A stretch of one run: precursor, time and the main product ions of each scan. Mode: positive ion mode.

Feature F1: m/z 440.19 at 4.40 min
423.1685 = 53
423.1271 = 45
422.1865 = 19
422.1435 = 23
405.1617 = 100
405.1166 = 67
390.1576 = 19
387.1467 = 61
387.0970 = 29
377.1656 = 29
377.1176 = 33
369.1333 = 31
359.1495 = 69
359.1119 = 43
345.1344 = 32
341.1385 = 52
331.1548 = 18
331.1182 = 18
327.1231 = 20
323.1275 = 18
317.1016 = 20
313.1438 = 32
313.1073 = 22
299.1276 = 29
299.0914 = 18
297.1492 = 18
295.1332 = 23
285.1125 = 21
281.1174 = 18
269.1176 = 19
267.1015 = 20
253.1217 = 22
241.1229 = 18
227.1070 = 20
201.0914 = 19
189.0913 = 18

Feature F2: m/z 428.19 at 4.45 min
411.1756 = 45
411.1279 = 48
393.1555 = 100
393.1161 = 75
379.1435 = 19
375.1443 = 84
375.1060 = 36
365.1602 = 35
365.1230 = 47
361.1292 = 20
357.1331 = 36
347.1495 = 52
347.1121 = 51
333.1334 = 37
333.0962 = 23
329.1383 = 53
329.1011 = 29
319.1170 = 26
315.1227 = 34
311.1271 = 25
301.1433 = 32
301.1067 = 30
297.1121 = 18
287.1275 = 30
287.0909 = 21
283.1327 = 20
273.1121 = 23
269.1170 = 23
257.1175 = 19
245.1166 = 22
241.1239 = 19
231.1021 = 20
229.1231 = 20
227.1077 = 27
215.1073 = 20
201.0913 = 19

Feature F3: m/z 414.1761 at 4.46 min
414.1738 = 22
397.1504 = 51
379.1765 = 17
379.1390 = 100
379.1004 = 16
365.1239 = 19
361.1664 = 25
361.1281 = 62
351.1443 = 35
347.1129 = 19
343.1545 = 14
343.1172 = 23
337.1287 = 21
333.1702 = 14
333.1333 = 59
333.0960 = 17
319.1180 = 28
315.1594 = 18
315.1225 = 37
305.1385 = 16
301.1071 = 28
291.1228 = 18
287.1277 = 31
287.0916 = 14
273.1123 = 27
271.1331 = 18
269.1172 = 19
259.0981 = 17
257.1174 = 14
255.1016 = 20
245.1170 = 17
241.1227 = 16
231.1015 = 13
229.1221 = 20
227.1073 = 20
215.1072 = 15

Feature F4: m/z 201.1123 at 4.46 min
201.1123 = 81
183.1017 = 6
165.0912 = 2
155.1068 = 4
147.0653 = 38
141.0909 = 2
141.0545 = 1
137.0961 = 4
129.0547 = 84
123.0806 = 2
119.0856 = 1
111.0442 = 100
109.1013 = 3
101.0598 = 90
99.0442 = 2
95.0855 = 2
95.0493 = 1
83.0493 = 29
81.0703 = 1

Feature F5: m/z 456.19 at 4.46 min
456.1852 = 27
447.3472 = 37
439.1635 = 51
421.1502 = 100
407.1343 = 19
403.1781 = 21
403.1369 = 68
393.1581 = 43
393.1162 = 18
389.1235 = 25
385.1249 = 33
379.1382 = 19
375.1444 = 66
361.1283 = 38
357.1709 = 23
357.1330 = 48
347.1463 = 19
347.1168 = 19
343.1180 = 37
339.1228 = 24
333.1334 = 23
329.1385 = 34
315.1224 = 35
311.1274 = 33
301.1437 = 17
301.1071 = 22
297.1118 = 29
287.1277 = 29
285.1484 = 17
285.1160 = 18
283.1328 = 24
273.1125 = 21
269.1171 = 28
255.1015 = 20
241.1238 = 21
227.1079 = 19

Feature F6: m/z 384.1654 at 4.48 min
384.1664 = 24
367.1761 = 15
367.1393 = 75
366.1560 = 20
352.1405 = 15
349.1653 = 38
349.1284 = 100
335.1146 = 15
334.1294 = 12
331.1544 = 35
331.1174 = 41
321.1334 = 44
320.1161 = 11
313.1430 = 12
307.1177 = 16
303.1587 = 21
303.1223 = 54
289.1071 = 20
287.1276 = 11
285.1486 = 15
285.1121 = 24
275.1281 = 22
261.1122 = 17
259.1326 = 15
257.1172 = 22
243.1016 = 20
233.1165 = 11
229.1223 = 15
217.1227 = 14
215.1066 = 19
201.0905 = 14
189.0909 = 12
187.1121 = 11
173.0959 = 12
171.1167 = 14
85.0649 = 19

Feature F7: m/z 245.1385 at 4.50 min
245.1386 = 77
227.1282 = 4
187.0966 = 30
169.0860 = 20
147.0652 = 15
141.0910 = 5
136.0757 = 2
129.0547 = 55
125.0962 = 1
123.0805 = 4
111.0441 = 100
101.0598 = 47
95.0856 = 6
85.0649 = 1
85.0285 = 4
83.0493 = 24

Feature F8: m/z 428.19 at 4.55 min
411.1661 = 56
411.1266 = 45
393.1554 = 100
393.1165 = 85
379.1421 = 23
375.1444 = 100
375.1060 = 41
365.1608 = 47
365.1228 = 47
361.1297 = 25
357.1331 = 44
351.1447 = 25
347.1493 = 75
347.1119 = 52
333.1331 = 43
333.0961 = 24
329.1384 = 62
329.1017 = 26
319.1182 = 28
315.1223 = 40
311.1272 = 24
305.1384 = 23
305.1015 = 25
301.1435 = 39
301.1068 = 37
287.1274 = 39
283.1326 = 28
273.1125 = 31
269.1169 = 26
255.1013 = 24
245.1174 = 23
241.1231 = 30
231.1016 = 25
229.1226 = 23
227.1062 = 25
199.1124 = 21

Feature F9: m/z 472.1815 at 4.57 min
455.1513 = 45
447.3474 = 30
437.1900 = 26
437.1384 = 100
423.1261 = 28
419.1725 = 48
419.1241 = 61
409.1502 = 45
405.1121 = 39
401.1660 = 34
391.1373 = 77
377.1201 = 51
373.1719 = 30
373.1253 = 53
363.1444 = 24
359.1483 = 35
359.1118 = 39
355.1181 = 26
349.1289 = 26
345.1336 = 47
341.1018 = 25
331.1545 = 25
331.1176 = 49
327.1226 = 35
317.1022 = 24
315.1225 = 25
313.1071 = 32
303.1233 = 28
299.1274 = 30
289.1069 = 26
287.1276 = 24
285.1122 = 30
271.0965 = 30
269.1168 = 29
243.1010 = 24
227.1070 = 26

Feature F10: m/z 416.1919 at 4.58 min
399.1738 = 36
399.1273 = 35
381.1555 = 98
381.1171 = 90
367.1411 = 29
363.1443 = 100
363.1064 = 42
353.1603 = 40
353.1229 = 64
349.1290 = 35
345.1335 = 41
339.1088 = 23
335.1493 = 67
335.1118 = 67
331.1178 = 35
321.1337 = 39
321.0967 = 37
317.1384 = 64
317.1015 = 35
307.1175 = 41
303.1225 = 43
303.0865 = 29
299.1281 = 27
289.1434 = 27
289.1072 = 42
285.1121 = 32
275.1276 = 37
275.0916 = 36
261.1119 = 30
257.1172 = 36
247.0959 = 27
243.1024 = 35
231.1017 = 30
229.1225 = 28
219.1017 = 23
215.1075 = 31

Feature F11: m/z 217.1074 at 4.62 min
217.1074 = 71
199.0967 = 10
173.0810 = 94
171.1173 = 2
167.0706 = 1
157.1013 = 2
155.0704 = 100
147.0655 = 2
143.0857 = 1
139.0750 = 1
137.0599 = 1
129.0547 = 25
127.0755 = 5
125.0597 = 2
113.0596 = 2
111.0807 = 2
111.0442 = 60
101.0598 = 14
89.0598 = 11
89.0233 = 2
87.0442 = 2
85.0649 = 3
83.0858 = 2
83.0493 = 15

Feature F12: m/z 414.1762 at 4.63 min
414.1761 = 18
397.1485 = 55
379.1770 = 21
379.1394 = 100
379.1007 = 15
365.1221 = 19
361.1662 = 27
361.1281 = 58
351.1445 = 49
351.1063 = 15
347.1129 = 27
343.1546 = 18
343.1175 = 20
337.1290 = 26
333.1700 = 15
333.1332 = 64
319.1179 = 33
315.1591 = 16
315.1227 = 39
305.1382 = 21
301.1075 = 28
291.1227 = 20
287.1277 = 33
273.1125 = 29
271.1328 = 17
269.1173 = 17
259.0979 = 14
255.1020 = 20
245.1169 = 14
241.1227 = 18
231.1018 = 19
229.1233 = 15
227.1075 = 18
215.1062 = 13
213.1280 = 13
203.1066 = 17

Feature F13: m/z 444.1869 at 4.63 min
427.1621 = 34
409.1507 = 99
395.1332 = 30
391.1384 = 100
381.1578 = 39
377.1237 = 32
373.1268 = 31
367.1389 = 22
363.1441 = 65
363.1063 = 19
359.1124 = 25
349.1284 = 37
345.1333 = 57
335.1445 = 18
335.1160 = 20
331.1175 = 44
327.1220 = 21
321.1335 = 18
317.1386 = 36
317.1018 = 16
313.1069 = 25
303.1225 = 28
299.1274 = 28
289.1072 = 25
287.1279 = 16
285.1121 = 27
271.1306 = 16
257.1180 = 20
243.1015 = 25
241.1224 = 18
231.1025 = 17
229.1226 = 21
215.1079 = 19
173.0965 = 18
117.0548 = 17
99.0440 = 34

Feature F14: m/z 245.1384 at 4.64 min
245.1386 = 77
227.1285 = 5
187.0966 = 36
169.0861 = 20
167.0707 = 1
153.0910 = 1
147.0653 = 17
141.0910 = 5
139.0756 = 1
136.0760 = 1
129.0547 = 61
125.0962 = 3
123.0804 = 5
111.0441 = 100
107.0853 = 1
105.0700 = 1
101.0598 = 51
97.1012 = 1
95.0856 = 7
85.0650 = 2
85.0286 = 5
83.0493 = 23
81.0701 = 1

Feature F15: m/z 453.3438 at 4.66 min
453.3438 = 100
435.3332 = 34
417.3224 = 2
343.3063 = 1
336.2281 = 10
335.2444 = 1
326.2802 = 5
309.2526 = 1
308.2694 = 2
228.1595 = 2
227.1756 = 2
226.1915 = 10
210.1490 = 26
209.1650 = 28
192.1384 = 1
182.1540 = 8
147.1170 = 1
140.0706 = 1
139.0867 = 3
128.0706 = 3
127.0867 = 1
117.1389 = 1
112.0757 = 1
111.0441 = 2
110.0600 = 1
100.1121 = 27
100.0757 = 1
83.0857 = 3
82.0654 = 1

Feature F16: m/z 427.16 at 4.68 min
410.1424 = 93
409.1497 = 89
395.1373 = 53
392.1343 = 99
391.1366 = 88
374.1275 = 59
364.1410 = 54
363.1441 = 85
349.1296 = 77
346.1353 = 63
345.1333 = 84
331.1181 = 96
327.1223 = 54
317.1385 = 70
313.1065 = 54
303.1224 = 96
299.1271 = 55
289.1074 = 59
285.1124 = 88
275.1291 = 52
271.1316 = 57
257.1170 = 71
243.1017 = 88
241.1228 = 83
229.0866 = 54
227.1084 = 61
213.1280 = 54
201.0917 = 55
199.1123 = 52
175.0754 = 54
173.0958 = 56
161.0962 = 53
159.0800 = 55
137.0596 = 57
135.0807 = 54
99.0441 = 100

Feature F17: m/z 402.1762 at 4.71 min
385.1493 = 41
367.1766 = 20
367.1387 = 100
353.1236 = 32
349.1651 = 33
349.1278 = 80
339.1442 = 58
335.1123 = 35
331.1543 = 18
331.1176 = 31
325.1286 = 32
321.1333 = 82
321.0966 = 17
317.1018 = 21
307.1172 = 50
303.1588 = 21
303.1224 = 46
293.1383 = 25
293.1012 = 19
289.1070 = 46
279.1223 = 18
275.1278 = 33
271.0967 = 20
261.1123 = 37
257.1159 = 20
247.0961 = 24
245.1170 = 20
243.1022 = 29
233.1173 = 20
229.1215 = 20
229.0869 = 17
219.1019 = 21
215.1069 = 29
205.0856 = 22
203.1070 = 19
201.0913 = 22

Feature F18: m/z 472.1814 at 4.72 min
455.1471 = 42
447.3457 = 49
437.1872 = 41
437.1377 = 100
423.1241 = 43
419.1816 = 63
419.1320 = 71
409.1487 = 63
405.1108 = 45
401.1670 = 57
401.1214 = 35
391.1766 = 36
391.1358 = 93
377.1202 = 56
373.1696 = 52
373.1259 = 55
363.1447 = 46
359.1516 = 44
359.1097 = 50
355.1561 = 33
345.1331 = 52
341.1342 = 30
341.1031 = 33
331.1547 = 37
331.1171 = 46
327.1227 = 38
317.1390 = 32
317.1015 = 37
315.1225 = 30
313.1066 = 39
299.1273 = 38
285.1125 = 36
273.1122 = 31
271.0960 = 30
257.1177 = 34
243.1013 = 33

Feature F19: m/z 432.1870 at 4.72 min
397.1513 = 100
397.1092 = 27
383.1346 = 40
379.1382 = 98
369.1542 = 50
365.1233 = 52
361.1283 = 47
351.1442 = 82
351.1067 = 24
347.1128 = 47
337.1281 = 57
333.1331 = 68
323.1122 = 26
319.1176 = 59
309.1324 = 23
305.1383 = 34
305.1018 = 27
301.1070 = 42
291.1227 = 42
291.0862 = 23
287.1276 = 30
277.1071 = 27
273.1122 = 33
259.0968 = 33
245.1171 = 26
231.1019 = 35
229.1219 = 25
219.1008 = 22
217.0853 = 24
215.1079 = 27
205.0861 = 27
193.0859 = 23
175.0754 = 22
153.0550 = 22
141.0546 = 22
109.0649 = 25

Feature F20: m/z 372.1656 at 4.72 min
355.1389 = 64
340.1389 = 11
337.1645 = 34
337.1280 = 100
323.1125 = 19
319.1540 = 34
319.1172 = 50
309.1326 = 56
305.1018 = 17
301.1073 = 15
295.1174 = 18
291.1581 = 20
291.1224 = 67
277.1428 = 11
277.1069 = 32
273.1480 = 17
273.1121 = 31
263.1276 = 26
263.0931 = 12
259.0963 = 19
249.1120 = 15
247.1326 = 13
245.1173 = 27
231.1375 = 11
231.1019 = 23
219.1022 = 11
217.1216 = 14
217.0861 = 12
215.1071 = 12
213.0916 = 12
203.1066 = 14
199.1115 = 14
191.1069 = 12
189.0909 = 15
185.0959 = 11
173.0962 = 12

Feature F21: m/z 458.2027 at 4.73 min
447.3477 = 40
441.1784 = 25
441.1354 = 26
423.1744 = 100
423.1240 = 54
409.1556 = 32
405.1578 = 78
405.1154 = 31
395.1283 = 46
391.1432 = 24
387.1449 = 49
377.1604 = 62
377.1214 = 53
373.1287 = 34
363.1446 = 48
363.1066 = 40
359.1499 = 63
359.1118 = 31
349.1289 = 28
345.1337 = 44
345.0968 = 25
331.1540 = 24
331.1179 = 33
327.1227 = 33
317.1389 = 38
317.1015 = 31
313.1071 = 24
303.1218 = 25
299.1273 = 46
299.0914 = 24
289.1076 = 27
285.1124 = 37
271.1316 = 24
271.0982 = 26
257.1165 = 28
99.0441 = 26

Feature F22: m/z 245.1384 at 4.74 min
245.1387 = 64
227.1278 = 4
213.0945 = 2
187.0966 = 33
185.0989 = 1
177.0913 = 1
169.0860 = 18
157.1012 = 1
153.0910 = 1
147.0652 = 17
141.0910 = 4
129.0547 = 58
125.0962 = 3
123.0805 = 4
121.1016 = 1
111.0441 = 100
107.0856 = 2
105.0699 = 1
101.0598 = 52
97.1011 = 2
95.0855 = 6
93.0698 = 1
86.0965 = 4
85.0649 = 3
85.0286 = 4
83.0493 = 22
81.0702 = 1

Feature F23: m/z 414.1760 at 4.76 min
414.1788 = 23
397.1490 = 46
379.1771 = 26
379.1389 = 100
365.1220 = 22
361.1658 = 33
361.1280 = 60
351.1445 = 52
347.1132 = 22
343.1548 = 21
343.1174 = 19
337.1287 = 26
333.1699 = 17
333.1333 = 65
319.1176 = 31
315.1590 = 23
315.1226 = 41
305.1382 = 23
301.1433 = 16
301.1070 = 32
291.1229 = 21
289.1434 = 15
287.1278 = 31
273.1120 = 32
259.1328 = 16
259.0969 = 15
255.1016 = 17
245.1174 = 19
243.1379 = 14
241.1231 = 17
231.1012 = 15
229.1219 = 17
227.1075 = 23
215.1074 = 16
213.0914 = 16
203.1069 = 16

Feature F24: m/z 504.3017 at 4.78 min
487.2721 = 4
469.1790 = 2
451.1636 = 2
448.3519 = 1
447.3482 = 2
423.1653 = 2
419.1353 = 1
409.1518 = 1
405.1539 = 2
401.1240 = 1
391.1394 = 1
373.1287 = 1
359.1497 = 1
345.1344 = 1
249.1336 = 1
227.1079 = 1
221.1387 = 1
177.1124 = 8
175.0965 = 1
161.0811 = 11
153.0550 = 1
133.0860 = 28
131.0706 = 1
117.0912 = 1
117.0547 = 100
109.0649 = 1
95.0491 = 2
89.0598 = 38
87.0442 = 4

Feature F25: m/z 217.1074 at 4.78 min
217.1068 = 69
199.0965 = 9
189.1267 = 1
189.0910 = 1
173.0810 = 85
171.1170 = 4
157.1221 = 2
157.1011 = 3
157.0861 = 1
155.0703 = 100
147.0652 = 1
145.1013 = 1
143.0858 = 2
142.1226 = 5
139.0751 = 2
129.0547 = 23
127.0754 = 6
125.0598 = 2
114.1277 = 3
113.0597 = 3
111.0804 = 2
111.0441 = 56
107.0857 = 1
101.0598 = 13
99.0803 = 2
99.0440 = 1
89.0598 = 10
89.0234 = 2
87.0554 = 2
87.0443 = 2
85.0650 = 4
85.0398 = 5
83.0858 = 3
83.0493 = 15
81.0699 = 1
79.0543 = 1

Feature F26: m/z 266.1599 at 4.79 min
249.1337 = 15
249.1130 = 1
248.1656 = 1
248.1280 = 7
248.0908 = 3
234.1121 = 4
234.0767 = 2
220.1321 = 2
220.0965 = 2
217.1073 = 100
206.1160 = 2
206.0793 = 2
202.1220 = 2
199.0964 = 7
190.1596 = 1
188.1066 = 2
187.0966 = 60
176.1068 = 3
173.0809 = 34
161.0810 = 75
155.0704 = 36
143.0704 = 57
129.0547 = 35
127.0754 = 1
126.0915 = 1
124.0757 = 2
115.0754 = 50
111.0441 = 79
102.0551 = 1
101.0598 = 3
99.0806 = 1
97.0649 = 9
93.0698 = 1
89.0598 = 2
85.0648 = 1
83.0493 = 10

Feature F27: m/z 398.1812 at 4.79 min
398.1833 = 27
381.1552 = 82
381.1169 = 14
380.1780 = 13
380.1277 = 15
363.1814 = 16
363.1442 = 100
363.1067 = 17
349.1310 = 14
345.1706 = 17
345.1332 = 56
335.1490 = 43
335.1118 = 18
331.1176 = 14
327.1226 = 17
321.1340 = 18
317.1385 = 51
317.1015 = 14
303.1228 = 23
301.1427 = 11
299.1277 = 27
289.1430 = 27
285.1123 = 17
275.1274 = 16
273.1476 = 13
271.1329 = 26
261.1115 = 12
257.1173 = 27
253.1237 = 12
243.1380 = 15
243.1015 = 13
229.1223 = 15
215.1077 = 14
213.1283 = 13
173.0961 = 12
157.1009 = 12

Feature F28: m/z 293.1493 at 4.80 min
293.1488 = 18
276.1236 = 2
275.1398 = 10
261.1227 = 2
251.1391 = 13
248.1281 = 2
247.1449 = 15
234.1125 = 18
233.1290 = 31
230.1172 = 1
229.1209 = 2
215.1061 = 2
205.1340 = 27
205.0610 = 2
201.1277 = 1
201.0914 = 1
188.1071 = 100
187.1238 = 14
187.0759 = 1
173.0959 = 1
172.0605 = 9
161.0959 = 1
159.1169 = 2
159.0810 = 1
157.1015 = 1
145.1012 = 2
133.1014 = 1
131.0854 = 1
130.0500 = 61
126.0550 = 5
124.0759 = 1
122.0965 = 66
119.0856 = 1
109.0650 = 1
105.0700 = 71
84.0445 = 19

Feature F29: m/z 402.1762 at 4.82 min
385.1487 = 40
367.1766 = 22
367.1387 = 100
353.1232 = 29
349.1656 = 30
349.1283 = 74
339.1442 = 54
339.1072 = 18
335.1125 = 34
331.1544 = 22
331.1167 = 25
325.1284 = 27
321.1335 = 66
317.1018 = 27
307.1176 = 50
303.1589 = 21
303.1225 = 42
293.1382 = 21
293.1022 = 19
289.1071 = 45
279.1230 = 27
275.1279 = 29
275.0918 = 17
261.1125 = 33
257.1177 = 20
247.0967 = 22
243.1016 = 25
233.1168 = 22
229.0866 = 22
219.1014 = 20
217.1223 = 20
215.1070 = 25
203.1064 = 18
201.0905 = 18
191.1068 = 19
177.0911 = 19

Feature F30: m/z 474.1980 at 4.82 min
447.3461 = 44
439.2461 = 35
439.1649 = 100
425.1477 = 44
421.1498 = 86
411.1662 = 30
407.1343 = 61
403.1349 = 41
393.1573 = 76
389.1226 = 49
379.1404 = 64
375.1439 = 55
361.1281 = 74
347.1466 = 40
347.1174 = 37
343.1174 = 45
333.1330 = 46
329.1385 = 31
315.1225 = 57
301.1060 = 37
287.1277 = 38
273.1121 = 40
259.0982 = 35
257.1175 = 30
243.1021 = 29
231.1021 = 37
219.1014 = 34
175.0752 = 36
173.0966 = 31
157.0861 = 42
155.0706 = 32
133.0860 = 55
127.0754 = 94
109.0649 = 31
95.0493 = 34
89.0598 = 71

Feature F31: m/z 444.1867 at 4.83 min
427.1607 = 40
409.1490 = 100
395.1328 = 28
391.1773 = 25
391.1388 = 70
381.1555 = 43
377.1218 = 33
373.1277 = 32
367.1399 = 22
363.1441 = 65
363.1062 = 21
359.1124 = 21
349.1283 = 46
345.1700 = 21
345.1334 = 50
335.1495 = 19
335.1117 = 18
331.1545 = 18
331.1176 = 50
321.1332 = 24
317.1385 = 33
317.1024 = 21
313.1072 = 29
303.1221 = 35
299.1276 = 24
289.1435 = 17
285.1121 = 34
275.1280 = 19
271.1307 = 20
271.0983 = 23
261.1123 = 17
257.1172 = 28
243.1017 = 22
229.1217 = 19
215.1075 = 18
201.0918 = 17

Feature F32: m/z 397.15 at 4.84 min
380.1820 = 64
380.1385 = 52
379.1354 = 96
365.1263 = 52
361.1662 = 56
361.1256 = 88
351.1431 = 88
347.1143 = 58
333.1331 = 100
319.1188 = 74
315.1594 = 68
315.1227 = 90
301.1436 = 57
301.1071 = 86
291.1229 = 52
287.1277 = 79
273.1123 = 81
269.1172 = 56
259.0958 = 56
257.1181 = 52
255.1021 = 65
245.1164 = 77
241.1233 = 52
231.1011 = 61
229.1223 = 67
227.1070 = 72
217.0853 = 51
215.1071 = 85
213.0913 = 52
201.0910 = 56
199.1117 = 52
187.1117 = 55
185.0959 = 50
173.0962 = 58
159.0807 = 50
157.1010 = 64

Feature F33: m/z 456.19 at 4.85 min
456.1842 = 18
447.3476 = 25
439.1581 = 55
421.1904 = 21
421.1466 = 100
407.1359 = 19
403.1779 = 25
403.1349 = 70
393.1556 = 41
389.1202 = 25
385.1711 = 21
385.1230 = 23
379.1381 = 23
375.1442 = 65
371.1122 = 23
361.1279 = 36
357.1708 = 26
357.1330 = 43
347.1512 = 20
343.1176 = 42
339.1578 = 17
333.1327 = 20
329.1385 = 37
315.1225 = 37
311.1272 = 29
301.1437 = 18
301.1074 = 22
299.1278 = 17
297.1122 = 26
287.1276 = 20
283.0997 = 18
273.1118 = 19
269.1168 = 21
255.1027 = 23
241.1227 = 17
229.1226 = 19

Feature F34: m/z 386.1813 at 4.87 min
369.1546 = 55
369.1157 = 17
351.1814 = 14
351.1441 = 100
351.1064 = 31
337.1283 = 21
333.1701 = 19
333.1329 = 57
326.1225 = 14
323.1488 = 39
323.1119 = 24
319.1178 = 18
315.1225 = 22
309.1328 = 18
305.1379 = 60
305.1019 = 16
294.0973 = 16
291.1226 = 29
287.1276 = 38
277.1430 = 19
277.1071 = 16
273.1123 = 27
266.1021 = 52
263.1284 = 17
261.1483 = 12
259.1324 = 25
255.1017 = 13
245.1171 = 28
241.1227 = 18
231.1383 = 14
231.1015 = 14
227.1071 = 17
222.1128 = 18
217.1223 = 18
203.1064 = 17
162.0907 = 13

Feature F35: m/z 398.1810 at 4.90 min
398.1820 = 26
381.1552 = 72
381.1165 = 15
380.1773 = 14
363.1820 = 16
363.1441 = 100
363.1064 = 18
349.1310 = 16
345.1706 = 19
345.1334 = 55
335.1491 = 46
335.1120 = 12
331.1179 = 13
327.1225 = 14
321.1336 = 18
317.1750 = 12
317.1385 = 56
303.1228 = 26
299.1274 = 29
289.1434 = 20
285.1123 = 19
275.1281 = 19
271.1328 = 25
257.1175 = 20
245.1170 = 12
243.1377 = 13
243.1020 = 12
239.1078 = 12
231.1229 = 12
229.1227 = 19
215.1070 = 13
201.0910 = 11
173.0810 = 16
157.1010 = 12
155.0704 = 15
99.0442 = 29

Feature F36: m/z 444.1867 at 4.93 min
427.1589 = 33
409.1489 = 100
395.1320 = 34
391.1772 = 25
391.1358 = 62
381.1546 = 45
377.1228 = 39
373.1250 = 26
367.1392 = 21
363.1440 = 63
363.1054 = 17
359.1125 = 24
349.1285 = 54
345.1703 = 18
345.1334 = 45
335.1495 = 23
335.1121 = 24
331.1175 = 46
327.1219 = 20
317.1386 = 34
313.1064 = 26
303.1223 = 39
299.1270 = 24
289.1067 = 19
285.1122 = 31
271.1330 = 26
261.1117 = 18
259.1326 = 19
257.1170 = 22
245.1169 = 19
243.1015 = 23
231.1027 = 17
229.1223 = 20
215.1071 = 19
201.0913 = 17
189.0912 = 17

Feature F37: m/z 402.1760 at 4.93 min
385.1487 = 43
367.1765 = 30
367.1386 = 100
353.1237 = 33
349.1653 = 32
349.1281 = 66
339.1442 = 53
335.1124 = 38
331.1539 = 23
331.1174 = 21
325.1281 = 31
321.1331 = 68
317.1019 = 23
307.1175 = 48
303.1226 = 42
293.1383 = 28
293.1020 = 19
289.1072 = 43
279.1227 = 30
275.1278 = 33
275.0915 = 18
271.0972 = 20
265.1071 = 18
261.1126 = 37
257.1176 = 20
247.0961 = 21
243.1022 = 29
233.1169 = 21
229.1218 = 18
219.1015 = 20
217.1222 = 20
215.1079 = 24
203.1064 = 18
201.0913 = 21
187.1120 = 18
177.0914 = 18

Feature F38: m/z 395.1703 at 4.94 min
395.1727 = 100
378.1588 = 44
377.1646 = 60
377.1241 = 41
363.1541 = 40
359.1499 = 61
346.1502 = 28
345.1378 = 32
341.1381 = 29
331.1546 = 55
331.1190 = 37
317.1412 = 40
313.1436 = 55
303.1235 = 33
299.1278 = 42
289.1437 = 29
285.1489 = 31
285.1129 = 36
271.1328 = 39
271.0992 = 32
257.1173 = 42
253.1229 = 31
243.1386 = 35
243.1009 = 35
229.1220 = 44
229.0857 = 31
227.1072 = 31
225.1277 = 29
215.1066 = 35
211.1124 = 31
201.0912 = 33
199.1121 = 30
197.0964 = 29
183.1167 = 29
173.0957 = 33
157.1012 = 33

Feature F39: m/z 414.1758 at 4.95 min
414.1723 = 22
397.1461 = 58
379.1771 = 35
379.1387 = 100
365.1232 = 28
361.1654 = 40
361.1279 = 54
351.1441 = 56
347.1130 = 26
343.1547 = 24
343.1173 = 22
337.1283 = 28
333.1696 = 25
333.1329 = 65
329.1385 = 16
329.1016 = 17
319.1543 = 18
319.1182 = 38
315.1591 = 24
315.1222 = 38
305.1378 = 25
301.1433 = 18
301.1070 = 36
291.1225 = 23
289.1432 = 16
287.1276 = 35
273.1123 = 29
259.1323 = 20
259.0966 = 19
255.1013 = 17
245.1169 = 21
243.1389 = 17
241.1223 = 16
229.1230 = 20
227.1080 = 22
173.0960 = 16

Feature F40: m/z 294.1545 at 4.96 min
277.1275 = 2
276.2307 = 2
276.1581 = 1
276.1227 = 11
262.1069 = 1
259.1172 = 5
258.1123 = 6
248.1274 = 2
234.1121 = 1
230.1174 = 2
202.1224 = 1
191.0915 = 23
173.0810 = 33
155.0703 = 34
150.0914 = 6
138.0913 = 2
131.0706 = 1
105.0547 = 37
87.0442 = 100

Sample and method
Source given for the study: environmental samples
MS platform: Q Exactive
Preparation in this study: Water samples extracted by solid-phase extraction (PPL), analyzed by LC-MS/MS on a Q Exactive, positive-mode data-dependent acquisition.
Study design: Untargeted LC-MS/MS of solid-phase extracted dissolved organic matter from coral reef waters around Moorea. Samples include reef and mesocosm incubation waters with corals and algae, plus process blanks.
Extract: solid-phase extraction (PPL)
Setting: coral reef, Moorea
Material: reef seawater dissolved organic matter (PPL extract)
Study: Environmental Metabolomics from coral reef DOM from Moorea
